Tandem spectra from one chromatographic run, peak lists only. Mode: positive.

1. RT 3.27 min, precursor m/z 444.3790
INTENSE (> 40 %): [444.3805 / 427.3045]
MODERATE (10–40 %): [315.1815 / 59.0631 / 324.2319]
FAINT (≤ 10 %): [384.2546 / 323.2243 / 384.3271 / 399.2311 / 175.9143 / 165.0901 / 133.0869 / 177.1109 / 340.0148]

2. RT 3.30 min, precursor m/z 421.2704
INTENSE (> 40 %): [421.2710 / 169.0269]
MODERATE (10–40 %): [113.0009 / 257.0040]
FAINT (≤ 10 %): [338.9711 / 256.9622 / 316.9720 / 339.0028 / 300.9910 / 256.9948 / 254.9838 / 85.0992 / 360.9849 / 83.0866]

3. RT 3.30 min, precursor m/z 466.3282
INTENSE (> 40 %): [406.2292]
MODERATE (10–40 %): [74.1003 / 418.2635]
FAINT (≤ 10 %): [100.1119]

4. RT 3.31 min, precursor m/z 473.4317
INTENSE (> 40 %): [413.2644]
FAINT (≤ 10 %): [88.1136 / 301.1416 / 428.3087 / 316.1919 / 121.0662 / 315.1801 / 133.0850 / 413.2072]

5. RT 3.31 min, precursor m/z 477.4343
INTENSE (> 40 %): [477.4388 / 404.3510]
MODERATE (10–40 %): [445.1282 / 460.2871 / 341.0185 / 102.1280]
FAINT (≤ 10 %): [310.2833 / 123.1185 / 390.2639 / 313.0629]

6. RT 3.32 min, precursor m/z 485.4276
INTENSE (> 40 %): [444.2509 / 444.2709 / 172.9796]
MODERATE (10–40 %): [100.1165 / 362.9276 / 215.0281 / 467.3391]

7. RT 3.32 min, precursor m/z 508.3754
INTENSE (> 40 %): [508.3752 / 88.1131]
FAINT (≤ 10 %): [88.0778 / 491.4087]

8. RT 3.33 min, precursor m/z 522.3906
INTENSE (> 40 %): [522.3881 / 102.1287]
MODERATE (10–40 %): [132.1397]
FAINT (≤ 10 %): [505.3304 / 462.1604 / 445.3605 / 325.1112 / 101.1192 / 60.0829]

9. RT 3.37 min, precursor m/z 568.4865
INTENSE (> 40 %): [568.4833]
MODERATE (10–40 %): [88.1129 / 551.4489]
FAINT (≤ 10 %): [508.2366 / 508.2565 / 550.4120 / 133.0885 / 508.2172 / 177.1148 / 89.0602]

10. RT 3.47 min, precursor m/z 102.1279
INTENSE (> 40 %): [102.1299]
MODERATE (10–40 %): [60.0835 / 60.0473]
FAINT (≤ 10 %): [58.0666 / 74.0973 / 84.0834]

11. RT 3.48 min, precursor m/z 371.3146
INTENSE (> 40 %): [309.2800]
MODERATE (10–40 %): [59.0627 / 129.0528 / 88.1122]
FAINT (≤ 10 %): [188.9625 / 147.0609]

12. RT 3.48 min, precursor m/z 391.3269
INTENSE (> 40 %): [149.0234]
MODERATE (10–40 %): [167.0336]
FAINT (≤ 10 %): [279.1592 / 71.0876 / 121.0285 / 261.1474 / 113.1326]

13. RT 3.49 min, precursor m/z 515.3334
INTENSE (> 40 %): [515.3354]
MODERATE (10–40 %): [471.3375 / 453.3268]
FAINT (≤ 10 %): [455.3085 / 231.0973 / 410.9073 / 175.0356]

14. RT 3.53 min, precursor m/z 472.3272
INTENSE (> 40 %): [472.3266]
MODERATE (10–40 %): [315.1794 / 343.1826]
FAINT (≤ 10 %): [315.1962 / 165.0864]

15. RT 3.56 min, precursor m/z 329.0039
INTENSE (> 40 %): [98.9859 / 253.0024]
MODERATE (10–40 %): [174.9874 / 98.9978 / 251.0050 / 176.9926]

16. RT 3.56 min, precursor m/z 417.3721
INTENSE (> 40 %): [417.3731]
FAINT (≤ 10 %): [89.1164 / 400.2247 / 88.1146 / 357.1147 / 359.2276 / 334.1771]

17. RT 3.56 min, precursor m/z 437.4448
INTENSE (> 40 %): [392.2905 / 437.4384 / 149.0234 / 150.0264 / 256.9687]
MODERATE (10–40 %): [167.0345]
FAINT (≤ 10 %): [377.2592 / 88.1085]

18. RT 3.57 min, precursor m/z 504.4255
INTENSE (> 40 %): [428.3641 / 504.4280]
MODERATE (10–40 %): [446.3680]
FAINT (≤ 10 %): [446.3933 / 165.0923 / 164.0813 / 59.0675 / 149.0261 / 167.0387 / 261.9685 / 205.1263]

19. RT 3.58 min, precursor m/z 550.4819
INTENSE (> 40 %): [490.2549]
MODERATE (10–40 %): [550.4846 / 489.2468 / 445.3625 / 204.9828 / 369.1285 / 317.0990 / 88.1127 / 318.1176]
FAINT (≤ 10 %): [427.3571 / 318.0960 / 221.0911 / 317.1159 / 463.3669]

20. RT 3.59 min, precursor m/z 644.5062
INTENSE (> 40 %): [459.2754]
MODERATE (10–40 %): [133.0930 / 627.4770 / 584.2709 / 540.2067 / 177.1119 / 371.2236 / 413.2628]
FAINT (≤ 10 %): [133.0790 / 254.1037 / 89.0636]

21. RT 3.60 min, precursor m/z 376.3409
INTENSE (> 40 %): [341.3026 / 359.3095 / 297.2801 / 256.9627]
MODERATE (10–40 %): [316.0001 / 267.2691 / 255.9594 / 316.1804 / 279.1552 / 273.2489]
FAINT (≤ 10 %): [376.3417 / 316.0211 / 269.2426 / 57.0718]

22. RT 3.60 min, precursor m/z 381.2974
INTENSE (> 40 %): [381.2977]
MODERATE (10–40 %): [260.9576 / 172.9404]
FAINT (≤ 10 %): [214.9920 / 195.1235 / 216.9328 / 260.9811 / 233.0027 / 88.1156 / 320.9871 / 102.1269 / 276.9805 / 200.9769 / 172.9792]

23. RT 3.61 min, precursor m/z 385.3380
INTENSE (> 40 %): [385.3336]
MODERATE (10–40 %): [256.1253 / 255.1245 / 367.3319]
FAINT (≤ 10 %): [227.1298 / 123.1182 / 324.9859 / 368.3612 / 228.1331 / 280.9650 / 324.9440 / 59.0625 / 57.0733 / 173.0869]

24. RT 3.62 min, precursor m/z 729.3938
INTENSE (> 40 %): [729.4037]
MODERATE (10–40 %): [669.2392]
FAINT (≤ 10 %): [59.0632 / 616.1684]

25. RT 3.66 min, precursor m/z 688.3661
INTENSE (> 40 %): [671.3350 / 551.2854]
MODERATE (10–40 %): [688.3589 / 431.2306 / 584.1080 / 566.1352 / 105.0767 / 503.3118 / 549.2628 / 671.4807]
FAINT (≤ 10 %): [549.2913 / 285.1721 / 177.1105 / 105.0686]

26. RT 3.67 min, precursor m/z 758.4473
INTENSE (> 40 %): [503.1234 / 88.1130 / 698.3462 / 532.2101 / 429.0884 / 184.0712 / 629.2787]
MODERATE (10–40 %): [638.1774 / 88.1201 / 358.3006 / 281.0411]

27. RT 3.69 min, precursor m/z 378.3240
INTENSE (> 40 %): [378.3226]
MODERATE (10–40 %): [256.9638 / 257.9691 / 123.1155 / 279.0921]
FAINT (≤ 10 %): [81.0739 / 361.2026 / 100.1129]

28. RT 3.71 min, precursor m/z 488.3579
INTENSE (> 40 %): [488.3597]
MODERATE (10–40 %): [471.3299 / 359.2038 / 88.1143 / 177.1133]
FAINT (≤ 10 %): [277.2188]

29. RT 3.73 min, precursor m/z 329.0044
INTENSE (> 40 %): [98.9843 / 252.9974 / 174.9933]
MODERATE (10–40 %): [251.0017 / 80.9748 / 176.9908 / 284.1768]
FAINT (≤ 10 %): [311.1707 / 284.1601]

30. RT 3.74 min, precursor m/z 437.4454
INTENSE (> 40 %): [437.4438 / 392.2864 / 149.0224]
MODERATE (10–40 %): [150.0259 / 256.9682 / 280.1654 / 377.1977 / 391.2701 / 317.0208]
FAINT (≤ 10 %): [419.3887 / 350.3425 / 88.1121 / 168.0372 / 420.4144]

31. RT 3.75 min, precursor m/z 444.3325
INTENSE (> 40 %): [444.3329 / 427.3025]
MODERATE (10–40 %): [315.1809]
FAINT (≤ 10 %): [277.2152 / 121.0640 / 233.1922 / 133.0878 / 165.0907 / 371.2273 / 427.3799 / 209.1199 / 340.0123 / 399.2153 / 217.9599]

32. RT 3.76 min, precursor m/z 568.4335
INTENSE (> 40 %): [88.1110 / 481.3289 / 413.2712 / 550.4052 / 508.3242]
MODERATE (10–40 %): [551.4355 / 508.2288 / 74.1008 / 350.2817 / 533.4337 / 312.2887 / 74.0928]

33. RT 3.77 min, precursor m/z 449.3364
INTENSE (> 40 %): [449.3366]
MODERATE (10–40 %): [59.0633]
FAINT (≤ 10 %): [366.1805 / 405.0267 / 350.3432 / 328.9871]

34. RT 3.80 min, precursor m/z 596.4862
INTENSE (> 40 %): [596.4903]
MODERATE (10–40 %): [102.1302]
FAINT (≤ 10 %): [100.1148 / 101.1099 / 579.3892]

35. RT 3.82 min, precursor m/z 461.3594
INTENSE (> 40 %): [461.3591 / 419.3477]
MODERATE (10–40 %): [153.0542 / 443.3652]
FAINT (≤ 10 %): [296.9954 / 357.0039]

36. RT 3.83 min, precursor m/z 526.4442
INTENSE (> 40 %): [526.4364]
MODERATE (10–40 %): [88.1136 / 413.2738]
FAINT (≤ 10 %): [509.2991 / 100.1125 / 327.2801 / 327.2931 / 327.2022 / 466.1891 / 309.1937]

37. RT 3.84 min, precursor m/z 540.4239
INTENSE (> 40 %): [102.1277 / 496.2941 / 421.3756 / 281.0486]
MODERATE (10–40 %): [372.9646 / 100.1088 / 59.0640]
FAINT (≤ 10 %): [101.0614 / 98.0981]

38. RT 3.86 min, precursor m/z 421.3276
INTENSE (> 40 %): [421.3292 / 257.0002]
MODERATE (10–40 %): [338.9817 / 300.9747 / 256.9634]
FAINT (≤ 10 %): [326.0443 / 300.9245 / 361.0047 / 295.1776 / 404.1351 / 214.9521 / 88.1122 / 198.9577 / 196.9485]

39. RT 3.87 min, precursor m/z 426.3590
INTENSE (> 40 %): [409.3342 / 88.1145]
MODERATE (10–40 %): [278.2035 / 100.1152 / 102.1305 / 88.1228]
FAINT (≤ 10 %): [409.3742 / 83.0897 / 321.9730 / 278.1812 / 236.1487]

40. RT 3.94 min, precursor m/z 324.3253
INTENSE (> 40 %): [324.3286]
FAINT (≤ 10 %): [223.1076 / 181.0646 / 282.1824 / 88.1151 / 86.0987 / 198.0925 / 222.1204 / 86.0950 / 265.1836 / 236.1763 / 139.0178 / 265.1664 / 261.1459]

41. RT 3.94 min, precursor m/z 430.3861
INTENSE (> 40 %): [430.3888]
MODERATE (10–40 %): [102.1291 / 297.2776 / 88.1133 / 273.1564]
FAINT (≤ 10 %): [239.2327 / 174.1528 / 100.1155 / 413.2014 / 135.0829]

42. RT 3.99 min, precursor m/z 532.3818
INTENSE (> 40 %): [532.3868]
MODERATE (10–40 %): [515.3590]
FAINT (≤ 10 %): [259.1454 / 57.0722]

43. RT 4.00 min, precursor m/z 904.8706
INTENSE (> 40 %): [887.3713]
MODERATE (10–40 %): [888.3702 / 885.3644]
FAINT (≤ 10 %): [769.2938 / 886.3646 / 809.3227 / 904.8589 / 768.2917 / 691.2519]

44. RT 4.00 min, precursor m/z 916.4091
INTENSE (> 40 %): [885.3656]
MODERATE (10–40 %): [902.3967 / 916.3958 / 907.3602]
FAINT (≤ 10 %): [909.3690 / 908.3475 / 908.3709 / 807.2962 / 899.3517 / 767.3105]

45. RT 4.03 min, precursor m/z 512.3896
INTENSE (> 40 %): [327.2145 / 495.3759 / 435.3520 / 133.0845 / 495.3555]
MODERATE (10–40 %): [495.3986 / 177.1089 / 327.1969 / 89.0621 / 69.0745 / 381.3316 / 277.1794]

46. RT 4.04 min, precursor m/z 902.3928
INTENSE (> 40 %): [885.3645]
MODERATE (10–40 %): [767.2874 / 902.3912 / 807.3195]
FAINT (≤ 10 %): [689.2417 / 649.2103 / 886.3635]

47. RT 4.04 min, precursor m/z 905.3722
INTENSE (> 40 %): [888.3759]
MODERATE (10–40 %): [885.3658 / 887.3746]
FAINT (≤ 10 %): [886.3720 / 770.2986 / 810.3279 / 769.2946]

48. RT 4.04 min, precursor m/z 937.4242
INTENSE (> 40 %): [885.3704]
FAINT (≤ 10 %): [886.3650 / 902.3864 / 649.2078 / 767.2736 / 928.8409 / 689.2281 / 902.4119 / 886.3459 / 908.3826 / 807.3034]

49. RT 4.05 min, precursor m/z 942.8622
INTENSE (> 40 %): [904.3386 / 942.8582]
MODERATE (10–40 %): [885.3431 / 904.8033 / 885.3665 / 885.3945]
FAINT (≤ 10 %): [904.8412 / 886.3914 / 940.4136 / 904.8627 / 907.3790 / 904.8850 / 807.3113 / 934.3594]

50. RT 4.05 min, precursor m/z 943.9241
INTENSE (> 40 %): [885.3644 / 905.3447 / 886.3661]
MODERATE (10–40 %): [943.9346 / 904.8359 / 905.8440 / 59.0637]
FAINT (≤ 10 %): [902.3810 / 904.8745 / 807.3237 / 903.4078 / 904.3377 / 887.3947 / 904.3723]

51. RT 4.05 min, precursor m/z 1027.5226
INTENSE (> 40 %): [143.1552 / 967.3580]
MODERATE (10–40 %): [885.3856 / 907.3428 / 143.1165]
FAINT (≤ 10 %): [908.3635 / 983.3643 / 974.3009 / 904.8489]

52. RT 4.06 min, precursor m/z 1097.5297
INTENSE (> 40 %): [885.3665]
MODERATE (10–40 %): [902.3861 / 886.3824]
FAINT (≤ 10 %): [767.2991 / 807.3149 / 212.1419 / 902.8928]

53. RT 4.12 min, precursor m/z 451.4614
INTENSE (> 40 %): [451.4617]
FAINT (≤ 10 %): [59.0635 / 378.3745 / 434.4405 / 84.0846 / 312.3259 / 391.0897 / 123.1185 / 433.3412 / 60.0820 / 434.3395 / 60.0658 / 149.0252 / 102.1291]

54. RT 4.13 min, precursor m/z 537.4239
INTENSE (> 40 %): [537.4280]
MODERATE (10–40 %): [59.0638]
FAINT (≤ 10 %): [477.2318 / 504.1106 / 433.2852 / 282.0507 / 417.2966 / 477.2948 / 535.7114 / 479.3661 / 477.3309 / 281.0482 / 375.2914]

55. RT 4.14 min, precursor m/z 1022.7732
INTENSE (> 40 %): [1022.7698]
MODERATE (10–40 %): [707.4946 / 1005.7410]
FAINT (≤ 10 %): [307.2636 / 987.7321 / 587.5062 / 663.4651 / 943.7140 / 133.0865]

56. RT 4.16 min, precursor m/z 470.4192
INTENSE (> 40 %): [470.4138]
MODERATE (10–40 %): [100.1125 / 88.1131 / 393.2558]
FAINT (≤ 10 %): [410.2845]

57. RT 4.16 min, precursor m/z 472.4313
INTENSE (> 40 %): [315.1782 / 414.2680 / 352.2599]
MODERATE (10–40 %): [472.4247 / 457.2768 / 102.1316 / 457.3093 / 427.3056 / 412.2722 / 412.3755 / 427.3154 / 413.2717 / 177.1092 / 351.2526]

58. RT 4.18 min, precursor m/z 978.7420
INTENSE (> 40 %): [978.7404]
MODERATE (10–40 %): [663.4669 / 961.7087 / 307.2614]
FAINT (≤ 10 %): [943.7152 / 943.6877 / 587.3856 / 587.5004 / 588.3917 / 925.7098 / 619.4382 / 575.4064 / 588.4084 / 425.3174]

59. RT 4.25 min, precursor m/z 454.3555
INTENSE (> 40 %): [413.2658]
MODERATE (10–40 %): [454.3544]
FAINT (≤ 10 %): [301.1408 / 396.2961 / 237.0114 / 263.0197 / 88.1160 / 367.1890 / 170.1101 / 419.3357]

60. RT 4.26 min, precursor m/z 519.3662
INTENSE (> 40 %): [519.3674]
MODERATE (10–40 %): [501.3526 / 413.2675 / 355.0052]
FAINT (≤ 10 %): [501.3307 / 398.9644 / 398.9827 / 281.0533 / 459.3268 / 446.4176 / 326.9658 / 458.9986 / 459.0621 / 439.3765]

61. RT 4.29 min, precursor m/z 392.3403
INTENSE (> 40 %): [149.0237 / 150.0268]
MODERATE (10–40 %): [167.0343]
FAINT (≤ 10 %): [280.1628 / 168.0372 / 71.0877 / 279.1599 / 392.3390 / 57.0732 / 113.1330 / 121.0290]

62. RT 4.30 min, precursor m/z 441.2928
INTENSE (> 40 %): [441.2993]
FAINT (≤ 10 %): [172.9377 / 215.0012 / 88.1171 / 260.9665 / 380.9476 / 211.1042 / 320.9759 / 258.9696 / 121.1017 / 422.9363 / 380.9800 / 298.9500 / 256.9713]

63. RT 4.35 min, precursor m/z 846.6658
INTENSE (> 40 %): [846.6628 / 531.3904 / 307.2614 / 829.6346]
MODERATE (10–40 %): [811.6323 / 425.3242]
FAINT (≤ 10 %): [605.5190 / 793.6188 / 245.2261 / 587.5025 / 381.2909 / 705.5709]

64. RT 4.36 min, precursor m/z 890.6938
INTENSE (> 40 %): [890.6890 / 575.4143]
MODERATE (10–40 %): [873.6667 / 307.2629 / 855.6555]
FAINT (≤ 10 %): [425.3253 / 469.3603 / 587.4908 / 133.0866]

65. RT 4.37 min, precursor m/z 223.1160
INTENSE (> 40 %): [149.0222]
MODERATE (10–40 %): [177.0523 / 181.1050 / 103.0032]
FAINT (≤ 10 %): [207.0340 / 195.1248 / 102.9689]

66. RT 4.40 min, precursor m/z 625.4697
INTENSE (> 40 %): [625.4669]
MODERATE (10–40 %): [607.2180]
FAINT (≤ 10 %): [235.1824 / 607.4205 / 59.0629 / 59.0708]

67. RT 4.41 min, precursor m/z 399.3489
INTENSE (> 40 %): [338.9695 / 399.3478]
MODERATE (10–40 %): [299.1635 / 199.0649 / 256.9692 / 339.3641 / 382.3724 / 88.1135 / 278.9282]
FAINT (≤ 10 %): [339.0028 / 234.9003 / 123.1157 / 59.0674 / 57.0744]

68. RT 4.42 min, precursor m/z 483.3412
INTENSE (> 40 %): [201.0513]
MODERATE (10–40 %): [214.9989]

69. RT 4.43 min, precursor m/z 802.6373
INTENSE (> 40 %): [785.6214 / 307.2629 / 802.6351 / 487.3615 / 617.5139]
MODERATE (10–40 %): [767.6055 / 381.2967]
FAINT (≤ 10 %): [425.3267 / 184.0765 / 465.3314 / 277.2147 / 785.5663 / 245.2304 / 749.5884]

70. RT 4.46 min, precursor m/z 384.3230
INTENSE (> 40 %): [255.1233 / 227.1267 / 384.3272]
MODERATE (10–40 %): [73.0308 / 165.0911 / 121.0663 / 57.0722]
FAINT (≤ 10 %): [288.9315 / 113.1359 / 88.1123 / 89.0589 / 367.2427 / 119.0940 / 139.0733]

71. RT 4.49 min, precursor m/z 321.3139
INTENSE (> 40 %): [321.3116]
MODERATE (10–40 %): [303.3078]
FAINT (≤ 10 %): [81.0699 / 77.0427 / 102.1298 / 98.9779 / 200.9630 / 149.0203]

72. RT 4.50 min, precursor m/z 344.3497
INTENSE (> 40 %): [344.3476]
MODERATE (10–40 %): [327.0762 / 327.0078 / 327.1992]
FAINT (≤ 10 %): [174.9926 / 251.0015 / 98.9862 / 215.0265 / 89.0625 / 251.0518 / 133.0848 / 153.0668 / 88.1158 / 152.0631]

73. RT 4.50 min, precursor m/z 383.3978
INTENSE (> 40 %): [383.4007]
MODERATE (10–40 %): [339.0232]
FAINT (≤ 10 %): [57.0743 / 89.1177 / 81.0688 / 88.1138 / 324.3326 / 157.1062 / 121.0681]

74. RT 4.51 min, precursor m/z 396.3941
INTENSE (> 40 %): [59.0620 / 396.3909]
FAINT (≤ 10 %): [379.3042 / 88.1168 / 102.1312 / 338.3440]

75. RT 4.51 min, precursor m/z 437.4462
INTENSE (> 40 %): [437.4503 / 100.1127]
MODERATE (10–40 %): [149.0232 / 377.2887 / 150.0276 / 392.2820 / 375.2800 / 88.1092]
FAINT (≤ 10 %): [182.1319 / 256.9694 / 167.0472 / 83.0892 / 155.0564 / 58.0751]

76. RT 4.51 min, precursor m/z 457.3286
INTENSE (> 40 %): [457.3272]
MODERATE (10–40 %): [397.2832]
FAINT (≤ 10 %): [336.9733 / 429.3391]

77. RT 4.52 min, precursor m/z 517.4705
INTENSE (> 40 %): [517.4691]
MODERATE (10–40 %): [444.3764]
FAINT (≤ 10 %): [123.1155 / 429.3362 / 378.3370 / 500.4369 / 443.3667 / 426.3700 / 361.3023 / 359.2155]

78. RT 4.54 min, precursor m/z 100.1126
INTENSE (> 40 %): [55.0575 / 100.1138 / 83.0878]
FAINT (≤ 10 %): [53.0441]

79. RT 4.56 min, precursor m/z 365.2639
INTENSE (> 40 %): [365.2620]
MODERATE (10–40 %): [282.1477]
FAINT (≤ 10 %): [203.0540 / 244.9098 / 156.9643 / 127.0908 / 98.9780 / 88.1149 / 128.9496]

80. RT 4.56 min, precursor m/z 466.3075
INTENSE (> 40 %): [466.3143 / 371.2437]
MODERATE (10–40 %): [119.0831]
FAINT (≤ 10 %): [241.8887 / 415.0280 / 293.1890 / 88.1208]

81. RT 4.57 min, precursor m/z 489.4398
INTENSE (> 40 %): [489.4418]
MODERATE (10–40 %): [416.3523]
FAINT (≤ 10 %): [123.1185 / 317.1098 / 350.3022 / 377.1168 / 360.2155 / 169.0916 / 472.3160 / 472.3540 / 133.0835 / 350.3181 / 429.2458 / 472.3354]

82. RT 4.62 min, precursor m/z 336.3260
INTENSE (> 40 %): [336.3270]
MODERATE (10–40 %): [235.1820]
FAINT (≤ 10 %): [319.0851 / 176.0758 / 86.0978 / 239.2435 / 102.1259 / 98.0957]

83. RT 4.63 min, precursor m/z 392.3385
INTENSE (> 40 %): [149.0239 / 150.0270]
MODERATE (10–40 %): [167.0345]
FAINT (≤ 10 %): [280.1616 / 279.1637 / 168.0373 / 271.9418 / 71.0887 / 262.1529 / 57.0722 / 121.0277]

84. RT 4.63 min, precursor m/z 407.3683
INTENSE (> 40 %): [141.0546 / 389.3473]
MODERATE (10–40 %): [347.3280 / 365.3436 / 139.0760 / 361.3470 / 324.2428 / 324.1614 / 286.9706]
FAINT (≤ 10 %): [371.3382 / 241.0567 / 67.0573 / 155.0700 / 151.1111]

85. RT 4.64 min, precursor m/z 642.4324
INTENSE (> 40 %): [625.4148 / 505.3467]
MODERATE (10–40 %): [625.3898]
FAINT (≤ 10 %): [385.2917]

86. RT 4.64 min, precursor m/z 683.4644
INTENSE (> 40 %): [683.4709]
MODERATE (10–40 %): [623.3181 / 623.1663 / 623.4482]
FAINT (≤ 10 %): [623.2209]

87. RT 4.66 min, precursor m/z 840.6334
INTENSE (> 40 %): [840.6245]
MODERATE (10–40 %): [227.1999 / 184.0680 / 388.2854 / 413.2646]

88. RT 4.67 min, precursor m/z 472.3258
INTENSE (> 40 %): [472.3217]
MODERATE (10–40 %): [315.1735 / 427.3083]
FAINT (≤ 10 %): [427.3234 / 121.0666 / 277.2191 / 133.0877 / 89.0621]

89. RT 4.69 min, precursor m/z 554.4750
INTENSE (> 40 %): [554.4782 / 88.1151]
MODERATE (10–40 %): [371.1065]
FAINT (≤ 10 %): [323.3280 / 473.2399]

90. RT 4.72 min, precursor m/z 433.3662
INTENSE (> 40 %): [149.0196 / 167.0670 / 155.0706 / 263.0538]
MODERATE (10–40 %): [113.0560 / 102.1291 / 85.1033 / 113.0635]

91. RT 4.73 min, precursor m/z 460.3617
INTENSE (> 40 %): [383.3049 / 460.3611]
MODERATE (10–40 %): [425.3745]
FAINT (≤ 10 %): [159.0753 / 88.1109]

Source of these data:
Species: Homo sapiens
This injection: treatment: before acute exercise; material: subcutaneous adipose tissue; method: QTOF positive mode
Dataset: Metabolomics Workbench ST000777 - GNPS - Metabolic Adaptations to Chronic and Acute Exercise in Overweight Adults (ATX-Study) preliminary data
